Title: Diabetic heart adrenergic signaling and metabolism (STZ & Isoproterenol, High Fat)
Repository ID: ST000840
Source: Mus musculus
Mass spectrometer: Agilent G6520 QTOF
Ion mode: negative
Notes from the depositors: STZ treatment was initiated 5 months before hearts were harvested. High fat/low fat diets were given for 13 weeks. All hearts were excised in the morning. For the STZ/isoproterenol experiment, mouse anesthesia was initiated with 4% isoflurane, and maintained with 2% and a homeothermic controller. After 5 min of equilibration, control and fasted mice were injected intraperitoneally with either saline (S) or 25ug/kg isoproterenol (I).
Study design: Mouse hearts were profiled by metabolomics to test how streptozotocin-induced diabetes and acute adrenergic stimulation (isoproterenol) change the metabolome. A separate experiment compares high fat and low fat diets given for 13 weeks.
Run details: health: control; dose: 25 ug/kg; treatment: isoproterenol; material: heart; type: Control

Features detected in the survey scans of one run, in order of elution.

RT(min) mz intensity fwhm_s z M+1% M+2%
5.19 176.035 1.0e3 30 - - -
5.19 257.220 8.6e2 7 - - -
5.20 837.515 2.4e3 75 - - -
5.22 752.507 1.3e3 7 1 48 -
5.22 381.107 1.2e3 7 - - -
5.24 761.543 1.5e3 13 - - -
5.24 301.075 1.1e3 47 - - -
5.24 743.466 8.0e2 10 - - -
5.25 287.146 9.8e2 13 - - -
5.25 365.214 9.6e2 23 - - -
5.25 189.012 8.2e2 38 - - -
5.27 793.521 2.9e3 53 - - -
5.27 963.610 1.2e3 58 - - -
5.27 642.536 8.0e2 10 - - -
5.29 185.105 9.1e2 10 - - -
5.29 768.508 8.3e2 20 - - -
5.30 751.506 3.4e3 17 1 37 -
5.30 379.341 9.4e2 26 - - -
5.32 169.112 2.6e3 17 - - -
5.35 962.608 3.1e3 57 - - -
5.35 97.021 1.8e3 60 - - -
5.35 832.596 1.3e3 40 - - -
5.35 271.093 9.5e2 6 - - -
5.37 212.052 1.7e3 17 - - -
5.37 1051.027 1.5e3 71 - - -
5.37 496.139 9.1e2 19 - - -
5.37 1074.597 8.6e2 8 - - -
5.40 778.536 1.3e3 7 - - -
5.40 315.234 1.1e3 8 - - -
5.40 283.013 8.2e2 13 - - -
5.42 211.119 1.7e3 20 - - -
5.44 315.238 1.2e3 30 - - -
5.44 287.146 1.2e3 34 - - -
5.44 203.983 1.1e3 73 - - -
5.44 762.514 9.1e2 13 - - -
5.44 711.912 8.5e2 80 - - -
5.45 752.519 1.3e3 8 - - -
5.45 269.119 9.7e2 15 - - -
5.47 760.462 3.6e3 59 1 55 -
5.47 353.325 2.6e3 37 - - -
5.47 269.228 1.8e3 41 - - -
5.49 436.138 1.9e3 4 - - -
5.50 1072.596 3.7e3 31 - - -
5.50 1074.605 1.3e3 32 - - -
5.50 170.004 8.4e2 6 - - -
5.52 939.597 1.3e3 42 - - -
5.52 833.598 8.9e2 23 - - -
5.54 751.498 2.3e3 6 - - -
5.54 271.087 1.7e3 30 - - -
5.55 1073.602 2.5e3 29 - - -
5.55 313.222 1.4e3 29 1 32 -
5.55 737.503 1.2e3 45 - - -
5.55 304.034 1.1e3 14 - - -
5.55 1132.652 9.0e2 30 - - -
5.57 642.533 9.9e2 23 - - -
5.57 223.016 8.1e2 44 - - -
5.59 891.561 3.6e3 65 - - -
5.59 919.592 3.3e3 46 1 57 -
5.59 751.426 1.7e3 5 - - -
5.59 778.520 1.1e3 32 - - -
5.59 1001.596 9.3e2 28 - - -
5.60 913.595 1.4e3 57 1 39 -
5.62 145.992 2.0e3 13 - - -
5.62 719.442 1.9e3 109 1 52 -
5.62 173.107 1.6e3 17 - - -
5.62 421.109 1.5e3 32 - - -
5.62 680.587 1.3e3 131 - - -
5.62 241.193 1.1e3 9 - - -
5.62 834.499 9.6e2 31 1 77 -
5.62 937.965 8.6e2 18 - - -
5.64 293.160 8.0e2 22 - - -
5.65 912.592 4.1e3 44 - - -
5.65 305.037 2.9e3 29 - - -
5.65 108.012 1.7e3 31 - - -
5.65 269.233 1.4e3 29 - - -
5.65 682.566 1.0e3 45 - - -
5.65 213.132 9.6e2 6 - - -
5.67 892.549 2.9e3 74 - - -
5.67 429.162 2.0e3 32 - - -
5.67 806.518 9.7e2 53 - - -
5.67 752.427 8.1e2 19 - - -
5.69 488.227 2.6e3 44 - - -
5.69 136.024 1.6e3 43 - - -
5.69 403.338 1.2e3 39 - - -
5.69 781.529 8.1e2 6 - - -
5.70 870.537 1.1e3 7 - - -
5.70 581.207 1.0e3 26 - - -
5.70 171.124 1.0e3 10 - - -
5.70 737.494 9.9e2 22 - - -
5.70 391.269 8.7e2 41 - - -
5.72 751.473 1.5e3 8 - - -
5.73 349.106 1.4e3 37 - - -
5.73 490.225 1.2e3 33 - - -
5.73 752.523 8.7e2 22 - - -
5.73 939.599 8.3e2 11 - - -
5.75 466.138 1.2e3 17 - - -
5.75 217.015 9.1e2 9 - - -
5.75 123.998 8.0e2 28 - - -
5.77 464.135 2.5e3 33 - - -
5.77 145.995 1.6e3 8 - - -
